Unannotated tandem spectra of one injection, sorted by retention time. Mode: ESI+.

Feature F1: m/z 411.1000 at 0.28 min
Product m/z	85.0285	143.0189	155.0189	173.0298	185.0294	227.0402	231.0332	245.0505	246.0524	249.0454	263.0612	275.0605	291.0557	305.0712
Rel. Int.	105	163	124	90	212	134	97	999	204	89	108	91	171	107

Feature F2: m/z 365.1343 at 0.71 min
Product m/z	85.8700	191.0591	219.0546	332.7455	365.1353
Rel. Int.	47	86	213	68	999

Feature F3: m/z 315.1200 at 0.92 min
Product m/z	105.0335	106.0368	149.0597	150.0630
Rel. Int.	150	13	999	101

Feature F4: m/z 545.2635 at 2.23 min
Product m/z	89.0598	133.0857	137.0597	167.0705	181.0495	183.1015	227.0587	245.0695	263.0799	301.0952	302.0992	319.1061	320.1107	545.2643
Rel. Int.	97	60	98	160	90	56	115	514	251	999	169	450	57	234

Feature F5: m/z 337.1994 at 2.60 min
Product m/z	81.0701	93.0699	95.0856	99.0441	107.0490	107.0854	109.0648	123.0805	125.0961	127.0753	153.0912	165.0909	319.1898	337.1980
Rel. Int.	52	55	53	101	51	50	79	61	61	59	55	52	57	999

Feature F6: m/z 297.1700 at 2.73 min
Product m/z	71.0495	81.0701	95.0492	109.0648	111.0805	123.0804	147.0441	165.0910	183.1017	210.1208	221.1174	263.1272	281.1379	297.1667
Rel. Int.	334	247	491	396	456	493	388	267	309	296	918	245	312	999

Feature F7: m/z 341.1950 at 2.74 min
Product m/z	95.0491	95.0856	99.0441	107.0856	109.0648	111.0804	123.0804	125.0961	127.1117	135.0804	143.1066	153.0911	155.1069	341.1934
Rel. Int.	945	596	858	674	872	775	569	823	578	999	561	813	622	856

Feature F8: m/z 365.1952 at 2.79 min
Product m/z	95.0492	95.0855	99.0440	105.0334	121.0284	123.0804	149.0598	151.0753	165.0545	259.1325	260.1360	277.1426	347.1844	365.1935
Rel. Int.	77	92	92	88	140	91	222	100	121	704	131	98	76	999

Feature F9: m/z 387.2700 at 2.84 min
Product m/z	67.0546	81.0701	83.0857	93.0699	95.0855	99.0440	107.0855	109.1012	111.0805	121.1011	123.0804	125.0960	277.2156	351.2165
Rel. Int.	517	902	486	693	596	595	660	757	594	535	502	999	932	683

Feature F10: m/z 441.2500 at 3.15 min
Product m/z	59.0496	71.0494	81.0701	93.0699	95.0855	99.0440	101.0598	107.0855	109.0648	109.1011	125.0960	127.1115	155.1068	441.2460
Rel. Int.	109	86	89	86	137	138	106	116	93	98	142	108	92	999

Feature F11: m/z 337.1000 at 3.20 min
Product m/z	81.0701	93.0699	95.0855	99.0441	99.0805	101.0599	107.0855	109.0649	109.1012	121.1011	123.0805	125.0961	319.1897	337.1045
Rel. Int.	126	99	133	81	88	105	117	100	83	72	109	119	91	999

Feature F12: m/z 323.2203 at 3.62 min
Product m/z	71.0859	81.0701	93.0699	95.0855	99.0804	107.0855	125.0961	139.0753	153.0911	205.1587	207.1379	277.2160	305.2103	323.2197
Rel. Int.	699	640	554	640	586	441	999	532	419	667	491	630	564	768

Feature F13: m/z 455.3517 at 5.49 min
Product m/z	57.0704	81.0701	83.0494	83.0858	93.0701	95.0856	107.0856	109.1013	121.1013	135.1169	183.1024	437.3409	438.3441	455.3484
Rel. Int.	307	305	198	211	210	553	243	406	314	245	330	999	219	690

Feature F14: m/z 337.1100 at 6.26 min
Product m/z	80.1113	84.9762	105.9535	140.0077	153.0922	296.1492
Rel. Int.	365	401	422	419	459	999

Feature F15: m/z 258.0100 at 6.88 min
Product m/z	62.9823	80.9481	87.9771	90.9767	104.0084	105.0037	120.9873	122.9832	124.0871	147.0142	148.0094	155.9648	190.0201	191.0152
Rel. Int.	16	178	999	100	707	138	41	21	15	168	56	42	239	16

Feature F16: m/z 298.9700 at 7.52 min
Product m/z	87.0442	87.9771	89.0597	90.9767	104.0082	133.0858	135.0034	162.9979	164.0012	177.1122	184.8890	190.0194	230.9847	283.1749
Rel. Int.	46	176	115	386	101	69	22	999	61	41	195	73	75	21

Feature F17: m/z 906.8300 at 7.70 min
Product m/z	90.9766	158.9641	226.9515	227.9549	294.9383	362.9267	430.9137	498.9008
Rel. Int.	348	440	999	37	29	164	118	12

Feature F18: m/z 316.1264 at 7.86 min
Product m/z	84.9598	105.0335	106.0369	149.0598	150.0631	151.0651	194.9110	196.9045	248.9001	250.9013	252.8942	268.9118	270.9057
Rel. Int.	28	184	16	999	134	11	12	12	15	22	31	29	24

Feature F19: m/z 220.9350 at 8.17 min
Product m/z	58.0655	90.9767	91.0543	105.0337	111.9684	119.0491	135.0442	139.9630	157.9737	163.0393	174.9849	175.1480	178.1226	198.0006
Rel. Int.	183	999	28	65	68	225	34	28	27	36	35	25	226	29

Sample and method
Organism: Homo sapiens
Acquired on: Q Exactive
Run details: method: C18 reverse phase, positive ESI, Q Exactive; time: day 3; extract: ethanol-water (9:1); material: arm skin swab
Keywords: SEED, untargeted metabolomics, fecal
